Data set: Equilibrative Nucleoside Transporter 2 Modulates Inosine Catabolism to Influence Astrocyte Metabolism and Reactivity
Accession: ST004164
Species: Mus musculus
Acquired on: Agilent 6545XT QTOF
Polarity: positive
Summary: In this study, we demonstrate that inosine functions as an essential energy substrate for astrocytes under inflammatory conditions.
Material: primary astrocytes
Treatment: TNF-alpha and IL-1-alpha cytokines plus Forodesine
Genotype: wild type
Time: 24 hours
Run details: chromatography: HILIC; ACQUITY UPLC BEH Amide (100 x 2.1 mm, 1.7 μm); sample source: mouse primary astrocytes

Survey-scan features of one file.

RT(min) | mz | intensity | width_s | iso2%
3.06 | 1023.100 | 4.8e2 | 3 | -
3.06 | 108.995 | 3.9e2 | 2 | -
3.07 | 288.983 | 7.6e2 | 11 | -
3.07 | 628.075 | 3.2e2 | 2 | -
3.07 | 413.997 | 9.8e2 | 8 | -
3.08 | 163.971 | 1.4e3 | 7 | -
3.08 | 271.158 | 1.1e3 | 10 | -
3.08 | 186.087 | 9.9e2 | 7 | -
3.08 | 435.983 | 4.7e2 | 2 | -
3.08 | 545.026 | 4.1e2 | 8 | -
3.10 | 260.069 | 1.5e3 | 4 | -
3.10 | 112.076 | 1.4e3 | 8 | -
3.10 | 59.060 | 1.3e3 | 16 | -
3.10 | 185.959 | 1.3e3 | 4 | -
3.10 | 123.055 | 1.1e3 | 7 | -
3.10 | 102.091 | 8.1e2 | 11 | -
3.10 | 164.127 | 5.7e2 | 11 | -
3.10 | 316.981 | 5.6e2 | 3 | -
3.10 | 310.965 | 5.4e2 | 2 | -
3.10 | 294.994 | 2.9e2 | 2 | -
3.11 | 129.102 | 9.4e2 | 5 | -
3.11 | 245.971 | 4.8e2 | 4 | -
3.12 | 85.910 | 4.5e2 | 19 | -
3.12 | 91.054 | 3.7e2 | 6 | -
3.12 | 248.149 | 1.3e3 | 8 | -
3.12 | 93.057 | 9.5e2 | 7 | -
3.12 | 158.996 | 8.4e2 | 12 | -
3.12 | 84.996 | 4.6e2 | 10 | -
3.12 | 80.050 | 4.0e2 | 8 | -
3.12 | 328.222 | 3.8e2 | 4 | -
3.13 | 90.091 | 1.1e3 | 6 | -
3.13 | 195.122 | 2.8e2 | 4 | -
3.14 | 79.042 | 6.6e2 | 7 | -
3.14 | 78.034 | 5.4e2 | 6 | -
3.14 | 304.168 | 5.3e2 | 5 | -
3.14 | 83.998 | 5.1e2 | 9 | -
3.14 | 202.101 | 5.0e2 | 4 | -
3.14 | 119.060 | 3.3e2 | 2 | -
3.15 | 98.060 | 9.2e2 | 13 | -
3.15 | 101.008 | 8.9e2 | 9 | -
3.15 | 143.018 | 8.6e2 | 12 | -
3.15 | 75.092 | 8.1e2 | 14 | -
3.15 | 125.025 | 4.8e2 | 13 | -
3.15 | 105.954 | 4.0e2 | 10 | -
3.15 | 79.054 | 3.2e2 | 4 | -
3.15 | 111.055 | 2.7e2 | 4 | -
3.16 | 124.076 | 4.8e2 | 2 | -
3.17 | 113.115 | 1.1e3 | 22 | -
3.17 | 202.154 | 6.0e2 | 4 | -
3.17 | 142.142 | 5.4e2 | 21 | -
3.17 | 198.086 | 4.5e2 | 3 | -
3.17 | 140.002 | 4.2e2 | 11 | -
3.17 | 241.154 | 1.3e3 | 23 | -
3.17 | 73.085 | 1.3e3 | 15 | -
3.17 | 110.071 | 8.6e2 | 12 | -
3.17 | 55.054 | 5.0e2 | 20 | -
3.17 | 121.102 | 4.4e2 | 11 | -
3.17 | 142.035 | 4.4e2 | 12 | -
3.17 | 217.118 | 4.4e2 | 3 | -
3.17 | 122.096 | 3.4e2 | 7 | -
3.18 | 123.081 | 9.2e2 | 12 | -
3.18 | 229.154 | 4.8e2 | 10 | -
3.18 | 153.138 | 4.8e2 | 20 | -
3.19 | 158.092 | 1.2e3 | 8 | -
3.19 | 147.077 | 5.5e2 | 8 | -
3.19 | 101.071 | 5.4e2 | 5 | -
3.19 | 189.086 | 5.0e2 | 6 | -
3.19 | 152.070 | 4.4e2 | 10 | -
3.19 | 56.049 | 3.2e2 | 7 | -
3.19 | 426.317 | 3.1e2 | 4 | -
3.19 | 296.243 | 3.0e2 | 9 | -
3.20 | 113.071 | 1.5e3 | 6 | -
3.20 | 100.076 | 6.4e2 | 14 | -
3.20 | 262.981 | 5.5e2 | 9 | -
3.20 | 143.154 | 5.2e2 | 22 | -
3.20 | 126.103 | 4.7e2 | 5 | -
3.20 | 139.051 | 4.3e2 | 11 | -
3.20 | 127.074 | 3.6e2 | 8 | -
3.20 | 169.086 | 3.2e2 | 3 | -
3.21 | 109.076 | 9.4e2 | 9 | -
3.21 | 114.066 | 6.4e2 | 8 | -
3.21 | 99.044 | 4.4e2 | 8 | -
3.21 | 237.195 | 2.7e2 | 6 | -
3.22 | 194.116 | 1.2e3 | 12 | -
3.22 | 261.174 | 6.5e2 | 13 | -
3.22 | 222.112 | 6.1e2 | 12 | -
3.22 | 125.107 | 1.3e3 | 23 | -
3.22 | 82.065 | 9.9e2 | 14 | -
3.22 | 187.108 | 9.1e2 | 3 | -
3.22 | 90.110 | 6.9e2 | 13 | -
3.22 | 128.126 | 6.4e2 | 15 | -
3.22 | 81.070 | 5.8e2 | 11 | -
3.22 | 125.071 | 5.2e2 | 20 | -
3.22 | 174.088 | 3.8e2 | 6 | -
3.23 | 97.076 | 1.5e3 | 14 | -
3.23 | 103.955 | 1.1e3 | 12 | -
3.23 | 103.086 | 7.1e2 | 12 | -
3.23 | 223.977 | 5.2e2 | 9 | -
3.23 | 201.101 | 5.0e2 | 10 | -
3.23 | 101.060 | 4.2e2 | 10 | -
3.23 | 149.023 | 3.7e2 | 9 | -
3.23 | 180.978 | 3.2e2 | 8 | -
3.24 | 99.081 | 1.5e3 | 12 | -
3.24 | 127.051 | 7.5e2 | 4 | -
3.24 | 157.169 | 6.2e2 | 13 | -
3.24 | 130.159 | 5.2e2 | 21 | -
3.25 | 110.096 | 1.5e3 | 14 | -
3.25 | 177.094 | 4.8e2 | 8 | -
3.25 | 320.163 | 4.3e2 | 4 | -
3.25 | 79.054 | 3.0e2 | 4 | -
3.26 | 236.148 | 1.0e3 | 6 | -
3.26 | 268.090 | 8.3e2 | 5 | -
3.26 | 97.065 | 8.1e2 | 11 | -
3.26 | 128.070 | 4.8e2 | 8 | -
3.26 | 167.107 | 4.5e2 | 10 | -
3.26 | 91.054 | 3.8e2 | 3 | -
3.26 | 399.346 | 3.5e2 | 6 | -
3.26 | 210.196 | 2.8e2 | 5 | -
3.27 | 246.107 | 1.3e3 | 6 | -
3.27 | 96.080 | 7.8e2 | 14 | -
3.27 | 99.099 | 6.6e2 | 14 | -
3.27 | 95.086 | 5.0e2 | 12 | -
3.27 | 200.139 | 4.1e2 | 3 | -
3.27 | 83.060 | 1.2e3 | 22 | -
3.27 | 100.040 | 7.8e2 | 6 | -
3.27 | 169.097 | 6.4e2 | 5 | -
3.27 | 229.082 | 5.2e2 | 5 | -
3.27 | 77.038 | 4.5e2 | 12 | -
3.28 | 198.196 | 1.5e3 | 22 | -
3.28 | 95.060 | 6.4e2 | 4 | -
3.28 | 93.070 | 5.0e2 | 13 | -
3.28 | 162.899 | 3.7e2 | 2 | -
3.29 | 298.812 | 1.0e3 | 2 | -
3.29 | 213.207 | 3.9e2 | 11 | -
3.30 | 354.778 | 7.3e2 | 2 | -
3.31 | 452.697 | 1.4e3 | 2 | -
3.31 | 316.784 | 9.6e2 | 2 | -
3.31 | 372.751 | 8.9e2 | 2 | -
3.32 | 191.982 | 1.2e3 | 2 | -
3.32 | 180.872 | 8.0e2 | 3 | -
3.32 | 608.716 | 1.5e3 | 2 | -
3.32 | 510.739 | 1.3e3 | 2 | -
3.32 | 428.794 | 1.3e3 | 2 | -
3.32 | 610.713 | 9.9e2 | 2 | -
3.32 | 512.736 | 7.8e2 | 2 | -
3.32 | 528.768 | 7.1e2 | 2 | -
3.32 | 430.793 | 5.3e2 | 2 | -
3.32 | 218.942 | 5.0e2 | 3 | -
3.32 | 332.816 | 4.7e2 | 2 | -
3.33 | 472.803 | 1.5e3 | 4 | -
3.33 | 806.664 | 1.5e3 | 2 | -
3.33 | 706.693 | 1.2e3 | 2 | -
3.33 | 624.747 | 1.2e3 | 2 | -
3.33 | 708.689 | 8.8e2 | 2 | -
3.33 | 292.881 | 7.5e2 | 4 | -
3.33 | 316.919 | 7.4e2 | 3 | -
3.33 | 722.724 | 6.2e2 | 2 | -
3.33 | 626.745 | 6.0e2 | 2 | -
3.33 | 756.680 | 5.7e2 | 2 | -
3.33 | 724.722 | 4.2e2 | 2 | -
3.33 | 610.849 | 3.4e2 | 2 | -
3.33 | 512.873 | 3.4e2 | 3 | -
3.33 | 194.905 | 2.9e2 | 3 | -
3.34 | 374.827 | 1.4e3 | 5 | -
3.34 | 804.669 | 1.2e3 | 3 | -
3.34 | 584.812 | 1.2e3 | 4 | -
3.34 | 904.640 | 1.1e3 | 3 | -
3.34 | 670.753 | 8.9e2 | 4 | -
3.34 | 1002.618 | 8.0e2 | 3 | -
3.34 | 488.834 | 6.6e2 | 4 | -
3.34 | 586.810 | 6.4e2 | 4 | -
3.34 | 902.645 | 6.2e2 | 3 | -
3.34 | 903.645 | 6.0e2 | 2 | -
3.34 | 884.676 | 4.9e2 | 2 | -
3.34 | 854.655 | 4.9e2 | 2 | -
3.34 | 1102.586 | 4.6e2 | 3 | -
3.34 | 572.777 | 4.5e2 | 3 | -
3.34 | 953.630 | 4.0e2 | 2 | -
3.35 | 1100.594 | 1.0e3 | 3 | -
3.35 | 1098.599 | 7.2e2 | 3 | -
3.35 | 932.664 | 5.8e2 | 3 | -
3.35 | 785.701 | 5.7e2 | 3 | -
3.35 | 784.701 | 5.1e2 | 2 | -
3.35 | 981.654 | 5.0e2 | 5 | -
3.35 | 736.713 | 4.1e2 | 2 | -
3.35 | 835.687 | 3.9e2 | 2 | -
3.35 | 1198.572 | 3.9e2 | 2 | -
3.35 | 388.859 | 3.7e2 | 3 | -
3.35 | 1030.641 | 3.5e2 | 3 | -
3.35 | 1129.619 | 2.9e2 | 2 | -
3.36 | 768.728 | 1.0e3 | 4 | -
3.36 | 866.705 | 6.4e2 | 6 | -
3.36 | 883.676 | 5.3e2 | 3 | -
3.36 | 814.721 | 5.3e2 | 4 | -
3.36 | 834.689 | 4.5e2 | 2 | -
3.36 | 882.679 | 3.4e2 | 2 | -
3.36 | 962.186 | 2.9e2 | 3 | -
3.37 | 912.697 | 6.1e2 | 5 | -
3.37 | 1256.614 | 5.6e2 | 9 | -
3.37 | 1010.675 | 4.7e2 | 5 | -
3.37 | 140.937 | 4.2e2 | 22 | -
3.37 | 911.699 | 3.7e2 | 5 | -
3.37 | 1079.632 | 2.3e2 | 2 | -
3.37 | 1108.654 | 3.4e2 | 3 | -
3.37 | 813.721 | 3.3e2 | 2 | -
3.38 | 238.913 | 9.1e2 | 16 | -
3.38 | 1254.616 | 5.0e2 | 9 | -
3.38 | 1452.569 | 3.9e2 | 3 | -
3.39 | 728.796 | 1.0e3 | 20 | -
3.39 | 921.754 | 8.1e2 | 19 | -
3.39 | 923.753 | 6.1e2 | 19 | -
3.39 | 1059.664 | 4.9e2 | 7 | -
3.39 | 1011.672 | 3.6e2 | 4 | -
3.41 | 924.749 | 1.2e3 | 20 | -
3.41 | 1120.702 | 5.3e2 | 22 | -
3.41 | 1186.658 | 3.3e2 | 2 | -
3.41 | 1354.590 | 3.1e2 | 5 | -
3.42 | 823.778 | 9.3e2 | 21 | -
3.42 | 631.822 | 3.5e2 | 12 | -
3.42 | 1314.656 | 3.3e2 | 17 | -
3.42 | 1217.680 | 3.3e2 | 4 | -
3.43 | 139.941 | 2.9e2 | 7 | -
3.44 | 237.918 | 5.5e2 | 18 | -
3.44 | 1119.704 | 4.8e2 | 20 | -
3.44 | 632.817 | 3.8e2 | 12 | -
3.44 | 1137.671 | 3.7e2 | 4 | -
3.46 | 1068.716 | 2.5e2 | 2 | -
3.47 | 431.873 | 6.5e2 | 23 | -
3.48 | 1118.704 | 1.4e3 | 20 | -
3.48 | 1019.730 | 6.7e2 | 20 | -
3.49 | 434.866 | 4.3e2 | 19 | -
3.50 | 1214.681 | 6.4e2 | 21 | -
3.51 | 1116.705 | 1.3e3 | 21 | -
3.52 | 1216.680 | 9.0e2 | 20 | -
3.55 | 1166.692 | 4.1e2 | 17 | -
3.57 | 1117.706 | 6.3e2 | 20 | -
3.59 | 1412.631 | 3.8e2 | 19 | -
3.62 | 1217.682 | 3.5e2 | 13 | -
3.67 | 1215.681 | 4.2e2 | 19 | -
3.74 | 1002.755 | 7.7e2 | 5 | -
3.75 | 1100.730 | 4.8e2 | 4 | -
3.76 | 904.779 | 1.2e3 | 5 | -
3.76 | 614.845 | 3.7e2 | 3 | -
3.76 | 1102.729 | 4.1e2 | 4 | -
3.76 | 1200.705 | 3.1e2 | 3 | -
3.77 | 808.800 | 1.0e3 | 5 | -
3.77 | 710.824 | 8.6e2 | 4 | -
3.77 | 906.778 | 8.1e2 | 4 | -
3.77 | 1004.753 | 5.9e2 | 5 | -
3.78 | 416.894 | 1.1e3 | 4 | -
3.78 | 988.781 | 3.8e2 | 2 | -
3.79 | 596.874 | 1.3e3 | 1 | -
3.79 | 498.896 | 1.2e3 | 2 | -
3.79 | 792.827 | 7.2e2 | 3 | -
3.79 | 694.850 | 6.8e2 | 2 | -
3.80 | 220.941 | 1.5e3 | 2 | -
3.80 | 160.901 | 9.2e2 | 2 | -
3.81 | 890.937 | 1.5e3 | 1 | -
3.81 | 1038.969 | 9.4e2 | 2 | -
3.81 | 1120.972 | 8.1e2 | 2 | -
3.81 | 1202.972 | 5.2e2 | 4 | -
3.81 | 957.968 | 4.9e2 | 4 | -
3.82 | 981.992 | 3.7e2 | 3 | -
3.83 | 989.978 | 2.8e2 | 3 | -
3.84 | 933.004 | 4.3e2 | 2 | -
3.84 | 1269.003 | 2.8e2 | 2 | -
3.85 | 1089.025 | 1.3e3 | 3 | -
3.85 | 1171.026 | 9.7e2 | 3 | -
3.85 | 1253.027 | 3.5e2 | 2 | -
3.86 | 1104.998 | 9.8e2 | 4 | -
3.86 | 1187.000 | 7.1e2 | 3 | -
3.86 | 1030.982 | 4.5e2 | 3 | -
3.86 | 948.980 | 1.2e3 | 3 | -
3.86 | 866.977 | 1.2e3 | 3 | -
3.86 | 964.954 | 1.1e3 | 2 | -
3.86 | 1128.958 | 4.1e2 | 3 | -
3.87 | 808.935 | 1.5e3 | 2 | -
3.87 | 718.946 | 1.4e3 | 2 | -
3.87 | 620.969 | 1.4e3 | 2 | -
3.87 | 882.951 | 1.1e3 | 2 | -
3.87 | 898.925 | 1.1e3 | 2 | -
3.87 | 890.937 | 1.0e3 | 2 | -
3.87 | 374.962 | 6.4e2 | 4 | -
3.88 | 734.920 | 1.3e3 | 2 | -
3.88 | 750.893 | 1.1e3 | 3 | -
3.88 | 742.907 | 1.1e3 | 2 | -
3.88 | 816.922 | 1.0e3 | 2 | -
3.88 | 906.912 | 8.5e2 | 2 | -
3.88 | 824.910 | 8.3e2 | 2 | -
3.88 | 914.899 | 7.3e2 | 2 | -
3.88 | 832.897 | 7.2e2 | 2 | -
3.88 | 242.960 | 3.6e2 | 3 | -
3.88 | 564.926 | 3.1e2 | 2 | -
3.89 | 146.926 | 1.1e3 | 6 | -
3.89 | 668.891 | 9.9e2 | 3 | -
3.89 | 660.904 | 8.8e2 | 3 | -
3.89 | 766.868 | 8.4e2 | 2 | -
3.89 | 390.936 | 7.8e2 | 3 | -
3.89 | 676.878 | 7.5e2 | 3 | -
3.89 | 758.881 | 6.7e2 | 3 | -
3.89 | 840.883 | 6.0e2 | 2 | -
3.89 | 406.909 | 5.7e2 | 4 | -
3.89 | 930.873 | 4.9e2 | 2 | -
3.89 | 848.869 | 4.4e2 | 2 | -
3.89 | 482.923 | 3.9e2 | 3 | -
3.89 | 588.886 | 2.8e2 | 2 | -
3.90 | 488.912 | 1.5e3 | 4 | -
3.90 | 586.888 | 1.2e3 | 3 | -
3.90 | 398.922 | 1.2e3 | 3 | -
3.90 | 496.898 | 1.1e3 | 4 | -
3.90 | 578.901 | 1.1e3 | 3 | -
3.90 | 692.852 | 6.9e2 | 3 | -
3.90 | 326.905 | 6.6e2 | 4 | -
3.90 | 422.883 | 6.1e2 | 3 | -
3.90 | 528.904 | 5.6e2 | 3 | -
3.90 | 774.853 | 5.6e2 | 2 | -
3.90 | 684.865 | 5.4e2 | 3 | -
3.90 | 544.878 | 4.3e2 | 3 | -
3.90 | 430.928 | 4.3e2 | 3 | -
3.90 | 700.838 | 4.0e2 | 2 | -
3.90 | 258.935 | 3.7e2 | 3 | -
3.91 | 504.886 | 1.0e3 | 3 | -
3.91 | 594.876 | 8.5e2 | 3 | -
3.91 | 528.847 | 7.4e2 | 4 | -
3.91 | 512.872 | 7.2e2 | 3 | -
3.91 | 610.849 | 7.2e2 | 3 | -
3.91 | 602.862 | 7.1e2 | 4 | -
3.91 | 414.896 | 6.8e2 | 3 | -
3.91 | 318.917 | 6.3e2 | 4 | -
3.91 | 618.836 | 3.9e2 | 2 | -
3.91 | 340.880 | 1.4e3 | 5 | -
3.91 | 332.894 | 1.2e3 | 4 | -
3.91 | 266.922 | 6.2e2 | 4 | -
3.91 | 446.902 | 6.2e2 | 5 | -
3.91 | 708.827 | 5.6e2 | 3 | -
3.91 | 520.860 | 5.0e2 | 4 | -
3.91 | 84.964 | 4.1e2 | 5 | -
3.91 | 642.798 | 2.8e2 | 2 | -
3.92 | 78.956 | 1.2e3 | 6 | -
3.92 | 430.870 | 7.6e2 | 4 | -
3.92 | 462.875 | 5.4e2 | 4 | -
3.92 | 446.844 | 5.2e2 | 4 | -
3.92 | 626.823 | 4.8e2 | 2 | -
3.92 | 486.836 | 3.7e2 | 3 | -
3.92 | 560.795 | 3.3e2 | 3 | -
3.93 | 364.842 | 1.2e3 | 5 | -
3.93 | 348.867 | 1.2e3 | 5 | -
3.93 | 282.896 | 7.0e2 | 4 | -
3.93 | 96.928 | 6.3e2 | 8 | -
3.93 | 151.951 | 4.2e2 | 2 | -
3.93 | 250.891 | 4.1e2 | 8 | -
3.93 | 544.820 | 4.1e2 | 5 | -
3.93 | 388.860 | 3.0e2 | 3 | -
3.94 | 422.104 | 9.7e2 | 3 | -
3.94 | 306.857 | 6.3e2 | 10 | -
3.94 | 404.833 | 4.0e2 | 3 | -
3.95 | 298.870 | 4.4e2 | 3 | -
3.95 | 462.817 | 4.3e2 | 4 | -
3.95 | 356.854 | 3.8e2 | 4 | -
3.95 | 290.883 | 3.3e2 | 2 | -
3.96 | 191.040 | 1.0e3 | 3 | -
3.96 | 380.815 | 6.3e2 | 7 | -
3.96 | 266.865 | 8.9e2 | 11 | -
3.96 | 322.830 | 8.1e2 | 10 | -
3.97 | 388.802 | 5.6e2 | 8 | -
3.97 | 486.778 | 3.4e2 | 3 | -
3.97 | 228.995 | 3.0e2 | 4 | -
3.99 | 282.838 | 1.2e3 | 12 | -
4.01 | 404.776 | 7.7e2 | 11 | -
4.01 | 244.969 | 5.9e2 | 6 | -
4.02 | 130.050 | 1.2e3 | 6 | -
4.03 | 159.168 | 2.8e2 | 3 | -
4.04 | 338.805 | 9.1e2 | 12 | -
4.04 | 420.750 | 7.0e2 | 11 | -
4.04 | 300.812 | 3.7e2 | 3 | -
4.04 | 444.767 | 3.3e2 | 6 | -
4.04 | 526.714 | 2.6e2 | 4 | -
4.05 | 98.975 | 5.3e2 | 6 | -
4.05 | 460.742 | 3.4e2 | 8 | -
4.06 | 86.060 | 6.7e2 | 4 | -
4.06 | 385.128 | 5.7e2 | 4 | -
4.06 | 83.060 | 5.3e2 | 3 | -
4.06 | 56.049 | 3.6e2 | 2 | -
4.06 | 186.197 | 3.2e2 | 8 | -
4.06 | 422.748 | 2.8e2 | 4 | -
4.10 | 198.973 | 4.2e2 | 5 | -
4.10 | 286.212 | 2.8e2 | 2 | -
4.11 | 101.060 | 8.1e2 | 7 | -
4.11 | 236.929 | 4.8e2 | 5 | -
4.11 | 258.973 | 3.9e2 | 4 | -
4.13 | 575.149 | 3.9e2 | 3 | -
4.13 | 352.859 | 3.2e2 | 2 | -
4.13 | 232.919 | 2.6e2 | 6 | -
4.14 | 214.948 | 1.4e3 | 6 | -
4.14 | 523.198 | 1.1e3 | 4 | -
4.14 | 240.099 | 8.1e2 | 5 | -
4.14 | 561.152 | 6.2e2 | 4 | -
4.14 | 207.206 | 5.7e2 | 3 | -
4.14 | 268.877 | 3.6e2 | 5 | -
4.15 | 322.061 | 1.5e3 | 6 | -
